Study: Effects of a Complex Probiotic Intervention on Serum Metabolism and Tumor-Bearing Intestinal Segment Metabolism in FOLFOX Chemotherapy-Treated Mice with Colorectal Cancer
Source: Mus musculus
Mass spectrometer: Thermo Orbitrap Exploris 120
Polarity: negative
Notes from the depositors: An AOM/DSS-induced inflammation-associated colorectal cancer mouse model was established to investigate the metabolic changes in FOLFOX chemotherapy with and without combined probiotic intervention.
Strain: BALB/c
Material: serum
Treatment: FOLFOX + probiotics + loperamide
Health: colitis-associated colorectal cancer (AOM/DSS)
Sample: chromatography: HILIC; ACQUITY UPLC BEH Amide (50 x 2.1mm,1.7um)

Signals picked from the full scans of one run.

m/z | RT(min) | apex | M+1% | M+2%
183.065 | 0.54 | 1.2e7 | 10 | -
113.024 | 0.54 | 4.2e6 | - | -
876.608 | 0.54 | 3.7e6 | 49 | -
149.060 | 0.55 | 6.0e6 | 13 | -
89.024 | 0.55 | 5.7e6 | - | -
895.577 | 0.55 | 4.2e6 | 55 | 20
187.133 | 0.55 | 3.6e6 | 10 | -
852.609 | 0.55 | 3.3e6 | 51 | -
115.076 | 0.55 | 3.3e6 | - | -
848.576 | 0.55 | 3.3e6 | 54 | -
151.050 | 0.55 | 2.2e6 | - | -
892.603 | 0.56 | 1.2e8 | 54 | 17
890.587 | 0.56 | 2.4e7 | 54 | -
248.079 | 0.56 | 1.3e7 | 25 | -
878.585 | 0.56 | 4.4e6 | 62 | 21
96.512 | 0.56 | 4.2e6 | - | -
824.576 | 0.56 | 3.6e6 | 52 | -
871.576 | 0.56 | 2.8e6 | 61 | 21
99.290 | 0.56 | 2.7e6 | - | -
71.013 | 0.56 | 2.3e6 | - | -
828.588 | 0.56 | 2.2e6 | 63 | -
864.572 | 0.57 | 1.9e8 | 53 | 22
868.603 | 0.57 | 9.9e7 | 53 | 20
774.540 | 0.57 | 8.6e7 | 49 | -
111.019 | 0.57 | 2.1e7 | - | -
802.571 | 0.57 | 1.7e7 | 55 | -
772.525 | 0.57 | 1.5e7 | 50 | -
804.586 | 0.57 | 1.3e7 | 46 | 29
96.064 | 0.57 | 8.8e6 | - | -
867.547 | 0.57 | 4.5e6 | 79 | -
96.175 | 0.57 | 4.2e6 | - | -
86.060 | 0.57 | 3.7e6 | - | -
854.584 | 0.57 | 3.5e6 | 49 | 22
800.555 | 0.57 | 2.4e6 | 53 | -
96.623 | 0.57 | 2.1e6 | - | -
840.572 | 0.58 | 1.0e8 | 50 | -
746.510 | 0.58 | 8.6e7 | 48 | -
750.541 | 0.58 | 6.1e7 | 47 | -
776.554 | 0.58 | 3.5e7 | 43 | -
778.571 | 0.58 | 2.4e7 | 47 | -
87.008 | 0.58 | 5.9e6 | - | -
93.397 | 0.58 | 4.3e6 | - | -
82.946 | 0.58 | 3.7e6 | - | -
760.525 | 0.58 | 3.2e6 | 49 | -
843.547 | 0.58 | 2.6e6 | - | -
83.394 | 0.58 | 2.5e6 | - | -
770.509 | 0.58 | 2.3e6 | 53 | -
928.588 | 0.58 | 2.2e6 | 53 | 25
93.509 | 0.58 | 2.1e6 | - | -
844.603 | 0.59 | 1.2e8 | 51 | 22
722.510 | 0.59 | 5.0e7 | 44 | 19
748.523 | 0.59 | 3.4e7 | 43 | -
780.586 | 0.59 | 1.2e7 | 43 | -
790.533 | 0.59 | 8.0e6 | 40 | 16
93.845 | 0.59 | 5.1e6 | - | -
90.730 | 0.59 | 4.4e6 | - | -
788.518 | 0.59 | 3.8e6 | 45 | -
93.957 | 0.59 | 2.4e6 | - | -
786.504 | 0.59 | 2.3e6 | 48 | -
736.525 | 0.59 | 2.3e6 | 43 | -
80.279 | 0.59 | 2.2e6 | - | -
764.518 | 0.60 | 6.1e6 | - | -
90.842 | 0.60 | 6.1e6 | - | -
830.588 | 0.60 | 5.7e6 | 45 | -
101.024 | 0.60 | 4.5e6 | - | -
90.954 | 0.61 | 3.3e6 | - | -
814.557 | 0.61 | 3.2e6 | 49 | -
816.573 | 0.63 | 3.1e8 | 48 | -
819.549 | 0.63 | 8.3e6 | 44 | -
766.535 | 0.64 | 1.5e7 | 47 | 22
501.298 | 0.64 | 3.4e6 | 32 | -
765.522 | 0.64 | 3.0e6 | - | -
728.556 | 0.65 | 2.8e7 | 44 | 28
742.536 | 0.65 | 2.4e7 | 47 | 27
700.525 | 0.65 | 1.8e7 | 37 | 28
726.541 | 0.65 | 1.7e7 | 43 | -
762.504 | 0.65 | 1.7e7 | 49 | -
792.573 | 0.65 | 1.7e7 | 45 | 12
714.505 | 0.65 | 1.7e7 | 47 | -
738.504 | 0.65 | 1.5e7 | 42 | -
716.520 | 0.65 | 1.4e7 | 46 | 11
698.510 | 0.65 | 1.2e7 | 49 | -
740.519 | 0.65 | 1.0e7 | 47 | -
283.263 | 0.65 | 8.4e6 | 19 | -
756.588 | 0.65 | 7.2e6 | 49 | -
754.570 | 0.65 | 5.2e6 | 44 | -
101.024 | 0.65 | 4.9e6 | - | -
165.055 | 0.65 | 4.5e6 | 12 | -
329.174 | 0.65 | 4.0e6 | - | -
331.190 | 0.65 | 3.3e6 | 20 | -
782.598 | 0.65 | 2.5e6 | 40 | -
463.341 | 0.65 | 2.4e6 | 36 | -
255.232 | 0.66 | 2.2e7 | 18 | 1
281.247 | 0.66 | 1.5e7 | 18 | -
89.024 | 0.66 | 1.3e7 | 3 | -
279.232 | 0.66 | 1.2e7 | 18 | -
121.029 | 0.66 | 7.8e6 | 9 | -
307.093 | 0.66 | 7.4e6 | 18 | -
883.530 | 0.66 | 5.2e6 | 62 | 29
188.071 | 0.66 | 4.1e6 | - | -
171.102 | 0.66 | 3.9e6 | - | -
899.568 | 0.66 | 2.9e6 | - | -
99.008 | 0.66 | 2.2e6 | - | -
113.024 | 0.67 | 2.7e7 | 6 | -
131.034 | 0.67 | 1.3e7 | 6 | -
177.040 | 0.67 | 8.8e6 | 7 | 32
159.102 | 0.67 | 8.1e6 | 8 | -
149.045 | 0.67 | 7.4e6 | 7 | 11
85.029 | 0.67 | 6.3e6 | - | -
71.013 | 0.67 | 5.3e6 | - | -
122.975 | 0.67 | 3.4e6 | - | -
117.019 | 0.67 | 3.1e6 | - | -
94.980 | 0.67 | 2.5e6 | - | -
111.019 | 0.68 | 1.1e7 | 4 | -
984.624 | 0.68 | 3.5e6 | 57 | -
213.016 | 0.68 | 2.8e6 | - | -
459.295 | 0.68 | 2.7e6 | 27 | -
457.279 | 0.68 | 2.5e6 | 24 | -
934.598 | 0.68 | 2.5e6 | 64 | 56
433.279 | 0.68 | 2.4e6 | 25 | -
898.577 | 0.68 | 2.3e6 | - | -
227.066 | 0.69 | 3.1e7 | 10 | 1
287.087 | 0.69 | 1.1e7 | 12 | -
263.043 | 0.69 | 2.9e6 | - | -
257.175 | 0.69 | 2.7e6 | 14 | -
290.062 | 0.69 | 2.2e6 | 8 | -
131.071 | 0.71 | 7.6e6 | 13 | -
225.112 | 0.71 | 2.1e6 | 13 | -
141.016 | 0.72 | 3.7e6 | - | -
87.008 | 0.73 | 4.8e7 | 8 | -
242.175 | 0.73 | 5.9e6 | 12 | -
509.287 | 0.73 | 2.1e6 | 29 | -
87.008 | 0.76 | 1.1e8 | 4 | -
844.567 | 0.77 | 5.7e6 | 52 | -
507.271 | 0.77 | 3.2e6 | 28 | -
872.598 | 0.77 | 3.0e6 | 52 | 30
265.055 | 0.78 | 8.0e6 | 11 | 2
846.579 | 0.78 | 3.8e6 | 63 | -
88.012 | 0.82 | 4.6e6 | - | -
197.006 | 0.86 | 3.8e6 | 6 | -
87.008 | 0.87 | 1.3e8 | - | -
129.019 | 0.88 | 2.2e6 | - | -
307.028 | 0.91 | 3.0e6 | 10 | -
197.031 | 0.92 | 1.3e8 | 7 | 1
417.051 | 0.92 | 8.4e6 | 13 | 3
433.025 | 0.92 | 5.0e6 | 12 | 7
954.590 | 0.92 | 2.4e6 | 55 | -
204.066 | 0.96 | 5.5e6 | 13 | -
117.055 | 0.97 | 1.1e7 | - | -
87.008 | 1.00 | 3.8e7 | - | -
89.024 | 1.04 | 5.2e6 | - | -
141.016 | 1.04 | 4.4e6 | 5 | -
149.045 | 1.08 | 1.3e7 | 6 | -
113.024 | 1.08 | 5.2e6 | - | -
141.016 | 1.08 | 4.4e6 | - | -
89.024 | 1.10 | 7.9e6 | 3 | 1
209.066 | 1.10 | 4.3e6 | 8 | -
185.021 | 1.13 | 2.6e7 | 6 | 33
243.061 | 1.13 | 2.5e7 | 10 | 1
306.057 | 1.13 | 9.0e6 | 10 | 2
226.011 | 1.13 | 2.7e6 | 7 | 32
279.038 | 1.14 | 9.0e7 | 10 | 31
226.995 | 1.14 | 5.6e6 | - | -
284.088 | 1.15 | 4.9e6 | 12 | -
92.928 | 1.15 | 4.2e6 | - | -
320.064 | 1.15 | 3.9e6 | 9 | 31
94.925 | 1.15 | 3.0e6 | - | -
792.529 | 1.15 | 2.7e6 | 47 | -
108.902 | 1.15 | 2.7e6 | - | -
281.053 | 1.23 | 2.2e7 | 10 | 31
228.027 | 1.23 | 2.8e6 | 7 | -
135.031 | 1.24 | 5.1e7 | 6 | -
208.985 | 1.24 | 2.2e6 | 7 | 31
171.007 | 1.25 | 1.2e7 | 6 | 32
124.991 | 1.27 | 1.2e7 | 2 | 5
213.016 | 1.35 | 1.5e7 | 6 | 32
157.036 | 1.51 | 1.0e8 | 5 | 1
839.581 | 1.51 | 2.7e6 | 54 | -
193.013 | 1.52 | 7.5e6 | 5 | 35
841.597 | 1.52 | 5.3e6 | 49 | 42
114.030 | 1.52 | 4.4e6 | 4 | -
97.004 | 1.52 | 3.0e6 | - | -
847.643 | 1.60 | 1.5e7 | 49 | -
845.628 | 1.60 | 8.2e6 | 52 | -
739.551 | 1.62 | 5.3e6 | 47 | -
166.017 | 1.66 | 7.9e6 | - | -
89.024 | 1.67 | 5.7e6 | - | -
152.002 | 1.67 | 4.5e6 | - | -
206.081 | 1.67 | 4.0e6 | - | -
117.019 | 1.67 | 3.5e6 | - | -
258.991 | 1.67 | 2.9e6 | - | -
172.097 | 1.67 | 2.9e6 | - | -
196.028 | 1.67 | 2.4e6 | - | -
221.029 | 1.67 | 2.1e6 | - | -
103.040 | 1.69 | 3.4e7 | 4 | 1
763.550 | 1.69 | 2.0e7 | - | -
300.038 | 1.69 | 1.3e7 | - | -
245.012 | 1.69 | 9.2e6 | - | -
181.050 | 1.69 | 8.3e6 | 11 | -
849.642 | 1.69 | 8.2e6 | 44 | -
210.043 | 1.69 | 5.3e6 | - | -
791.580 | 1.69 | 5.2e6 | 70 | -
819.613 | 1.69 | 5.0e6 | 49 | 53
188.035 | 1.69 | 3.9e6 | - | -
793.590 | 1.69 | 3.5e6 | 36 | 35
82.060 | 1.69 | 3.3e6 | - | -
817.597 | 1.69 | 3.0e6 | 44 | -
209.031 | 1.69 | 2.2e6 | - | -
199.037 | 1.70 | 4.7e7 | 7 | 34
765.565 | 1.70 | 4.6e7 | 47 | 42
192.066 | 1.70 | 1.1e7 | 11 | -
81.948 | 1.70 | 8.9e6 | - | -
139.984 | 1.70 | 4.5e6 | - | -
751.550 | 1.70 | 4.3e6 | 43 | 44
181.000 | 1.70 | 3.4e6 | 5 | -
795.493 | 1.70 | 3.3e6 | 45 | 71
134.894 | 1.70 | 3.1e6 | - | -
761.535 | 1.70 | 3.0e6 | - | -
811.466 | 1.70 | 3.0e6 | 48 | 85
395.099 | 1.70 | 2.8e6 | - | -
737.535 | 1.71 | 1.8e8 | 42 | 39
263.058 | 1.71 | 5.6e6 | - | -
84.620 | 1.71 | 2.3e6 | - | -
82.170 | 1.71 | 2.2e6 | - | -
129.019 | 1.71 | 2.2e6 | - | -
735.518 | 1.72 | 1.6e7 | 43 | -
223.081 | 1.72 | 8.5e6 | 8 | -
242.996 | 1.72 | 2.8e6 | - | -
764.553 | 1.73 | 1.9e7 | - | -
789.609 | 1.73 | 1.4e7 | 47 | 11
687.539 | 1.73 | 6.3e6 | 43 | -
787.594 | 1.73 | 4.5e6 | 43 | -
281.248 | 1.73 | 3.8e6 | - | -
84.732 | 1.73 | 2.6e6 | - | -
723.519 | 1.74 | 6.7e6 | 39 | 36
761.579 | 1.75 | 1.6e8 | 46 | 11
178.050 | 1.75 | 2.5e7 | 10 | -
84.620 | 1.75 | 7.6e6 | - | -
880.614 | 1.75 | 2.4e6 | 58 | -
762.541 | 1.75 | 2.1e6 | - | -
183.082 | 1.76 | 3.7e7 | 10 | -
261.043 | 1.76 | 1.5e7 | 12 | 4
759.562 | 1.76 | 1.4e7 | 47 | -
885.646 | 1.76 | 3.8e6 | 54 | -
279.232 | 1.76 | 3.4e6 | - | -
747.563 | 1.77 | 8.2e6 | 47 | 9
117.055 | 1.77 | 5.9e6 | 7 | -
172.097 | 1.77 | 5.6e6 | 9 | -
602.300 | 1.78 | 8.5e6 | 37 | 33
627.347 | 1.78 | 4.0e6 | - | -
616.469 | 1.80 | 2.8e7 | 40 | 8
803.588 | 1.80 | 3.1e6 | 44 | -
614.453 | 1.80 | 3.0e6 | 42 | -
701.558 | 1.80 | 2.6e6 | 45 | -
642.484 | 1.80 | 2.4e6 | 47 | -
101.024 | 1.81 | 7.7e7 | 3 | 1
437.266 | 1.81 | 1.7e7 | 24 | 4
602.344 | 1.81 | 1.0e7 | 34 | -
578.300 | 1.81 | 7.8e6 | 33 | 28
273.006 | 1.81 | 7.8e6 | 9 | 5
94.980 | 1.81 | 6.1e6 | - | -
457.234 | 1.81 | 3.0e6 | 23 | -
245.092 | 1.81 | 3.0e6 | - | -
602.453 | 1.81 | 2.8e6 | 33 | -
733.547 | 1.81 | 2.4e6 | 48 | -
481.234 | 1.81 | 2.3e6 | 35 | -
558.332 | 1.82 | 3.4e7 | 29 | 32
556.318 | 1.82 | 1.0e7 | - | -
585.351 | 1.82 | 7.4e6 | 32 | 7
435.250 | 1.82 | 5.7e6 | 27 | -
508.339 | 1.82 | 2.8e6 | - | -
365.232 | 1.82 | 2.1e6 | 28 | -
1081.689 | 1.82 | 2.1e6 | 52 | 41
582.376 | 1.83 | 5.7e7 | 31 | 6
433.235 | 1.83 | 7.0e6 | 23 | -
158.082 | 1.83 | 5.7e6 | 8 | -
190.054 | 1.83 | 4.0e6 | - | -
583.337 | 1.83 | 2.6e6 | - | -
1077.655 | 1.83 | 2.1e6 | 59 | -
580.360 | 1.84 | 2.2e7 | 30 | -
554.302 | 1.85 | 2.4e7 | 28 | 24
581.319 | 1.85 | 5.8e6 | 18 | -
409.235 | 1.85 | 4.7e6 | 22 | -
1053.658 | 1.85 | 2.3e6 | 54 | 42
1049.626 | 1.85 | 2.2e6 | 58 | 81
504.308 | 1.85 | 2.1e6 | 30 | -
578.345 | 1.86 | 6.4e7 | 32 | -
530.300 | 1.86 | 4.4e7 | 26 | 32
557.320 | 1.86 | 1.1e7 | - | -
464.313 | 1.86 | 6.5e6 | 24 | 4
1025.630 | 1.86 | 3.7e6 | 53 | 50
1073.681 | 1.86 | 3.6e6 | 60 | 35
217.002 | 1.86 | 2.3e6 | - | -
554.345 | 1.87 | 1.4e8 | 29 | 5
524.276 | 1.87 | 1.5e7 | 32 | 6
103.040 | 1.87 | 4.5e6 | - | -
1049.678 | 1.87 | 4.1e6 | 62 | -
462.297 | 1.87 | 2.3e6 | 28 | -
602.300 | 1.88 | 1.7e7 | 34 | 32
500.277 | 1.88 | 1.0e7 | 31 | 4
480.308 | 1.88 | 1.0e7 | - | -
629.320 | 1.88 | 4.5e6 | 43 | -
1121.679 | 1.88 | 4.0e6 | 48 | 20
141.016 | 1.88 | 2.8e6 | 5 | -
610.406 | 1.88 | 2.7e6 | 31 | -
628.322 | 1.88 | 2.4e6 | - | -
626.344 | 1.89 | 7.9e7 | 37 | 9
578.300 | 1.89 | 8.8e6 | 34 | 26
596.391 | 1.89 | 6.0e6 | 33 | 7
436.282 | 1.89 | 6.0e6 | 22 | -
608.391 | 1.89 | 3.5e6 | 31 | -
478.292 | 1.89 | 2.7e6 | 27 | -
605.321 | 1.89 | 2.4e6 | - | -
201.112 | 1.89 | 2.1e6 | - | -
602.344 | 1.91 | 5.4e7 | 33 | 11
558.332 | 1.91 | 3.0e7 | 28 | 36
585.351 | 1.91 | 9.8e6 | 25 | -
584.354 | 1.91 | 5.7e6 | - | -
1149.706 | 1.91 | 4.3e6 | 62 | -
1081.691 | 1.91 | 3.0e6 | 62 | -
582.376 | 1.92 | 2.5e8 | 31 | 6
909.545 | 1.92 | 6.7e7 | 55 | -
899.561 | 1.92 | 1.2e7 | 52 | 14
1105.735 | 1.92 | 9.5e6 | 59 | 23
508.339 | 1.92 | 7.4e6 | 26 | -
907.528 | 1.92 | 4.0e6 | 57 | -
1125.712 | 1.92 | 3.1e6 | 70 | 30
897.544 | 1.92 | 2.7e6 | 49 | -
101.061 | 1.92 | 2.4e6 | - | -
883.530 | 1.93 | 6.8e7 | 56 | -
98.617 | 1.93 | 1.1e7 | - | -
98.170 | 1.93 | 2.7e6 | - | -
885.547 | 1.94 | 2.1e9 | 52 | 16
98.394 | 1.94 | 9.4e7 | - | -
1037.579 | 1.94 | 6.4e6 | 69 | -
221.389 | 1.94 | 3.0e6 | - | -
98.729 | 1.94 | 2.4e6 | - | -
506.324 | 1.94 | 2.4e6 | 37 | -
580.360 | 1.95 | 7.1e7 | 30 | -
881.514 | 1.95 | 3.7e7 | 50 | -
871.530 | 1.95 | 3.4e7 | 52 | 16
1101.706 | 1.95 | 5.8e6 | 71 | -
1103.720 | 1.95 | 4.7e6 | 48 | -
514.283 | 1.95 | 4.1e6 | 32 | -
857.515 | 1.96 | 2.2e8 | 50 | -
151.025 | 1.96 | 4.3e7 | 5 | -
568.360 | 1.96 | 1.3e7 | 28 | 6
1077.706 | 1.96 | 9.7e6 | 48 | -
95.391 | 1.96 | 4.3e6 | - | -
1099.688 | 1.96 | 3.3e6 | - | -
214.021 | 1.96 | 2.4e6 | - | -
578.344 | 1.97 | 1.9e8 | 31 | -
524.276 | 1.97 | 4.4e7 | 29 | 5
1073.674 | 1.97 | 2.1e7 | 65 | 37
504.308 | 1.97 | 4.1e6 | 26 | -
1097.674 | 1.97 | 3.9e6 | 61 | -
581.320 | 1.97 | 3.4e6 | - | -
646.357 | 1.97 | 2.7e6 | 30 | -
676.308 | 1.97 | 2.5e6 | - | -
875.561 | 1.97 | 2.3e6 | - | -
554.345 | 1.98 | 6.5e8 | 29 | 6
861.546 | 1.98 | 1.8e8 | 48 | 19
1049.675 | 1.98 | 5.0e7 | 55 | 20
500.276 | 1.98 | 3.0e7 | 30 | -
530.300 | 1.98 | 2.4e7 | 28 | 32
557.319 | 1.98 | 1.0e7 | - | -
786.402 | 1.98 | 4.1e6 | 32 | 22
1019.606 | 1.98 | 4.0e6 | 58 | 26
95.839 | 1.98 | 3.3e6 | - | -
95.504 | 1.98 | 2.4e6 | - | -
537.329 | 1.98 | 2.1e6 | 28 | -
762.403 | 1.99 | 2.0e7 | 40 | 10
847.531 | 1.99 | 7.5e6 | 46 | 21
1025.630 | 1.99 | 3.7e6 | 60 | 45
995.606 | 1.99 | 2.9e6 | 68 | 19
833.515 | 2.00 | 9.6e7 | 48 | 28
480.308 | 2.00 | 4.2e7 | 25 | 5
552.329 | 2.00 | 7.8e6 | 28 | -
255.232 | 2.00 | 7.7e6 | - | -
975.637 | 2.00 | 3.5e6 | 54 | -
283.263 | 2.00 | 3.5e6 | - | -
117.055 | 2.00 | 2.5e6 | - | -
636.346 | 2.00 | 2.1e6 | 25 | -
267.072 | 2.02 | 5.7e7 | 10 | 1
89.024 | 2.02 | 2.5e7 | - | -
478.293 | 2.02 | 1.5e7 | 23 | -
540.329 | 2.02 | 5.4e6 | 27 | 7
798.380 | 2.02 | 2.9e6 | 46 | 44
476.277 | 2.03 | 3.4e7 | 26 | -
540.365 | 2.03 | 4.2e6 | 29 | -
452.277 | 2.04 | 4.4e7 | 23 | 4
584.355 | 2.04 | 1.8e7 | 29 | 6
720.357 | 2.04 | 2.3e6 | 32 | -
89.024 | 2.05 | 7.2e8 | 4 | 1
570.376 | 2.05 | 3.1e6 | 28 | -
612.386 | 2.06 | 2.5e6 | 31 | 6
608.355 | 2.06 | 2.5e6 | 30 | -
187.041 | 2.07 | 1.6e8 | 6 | 1
186.045 | 2.07 | 3.6e7 | 3 | 28
201.037 | 2.07 | 4.4e6 | 7 | -
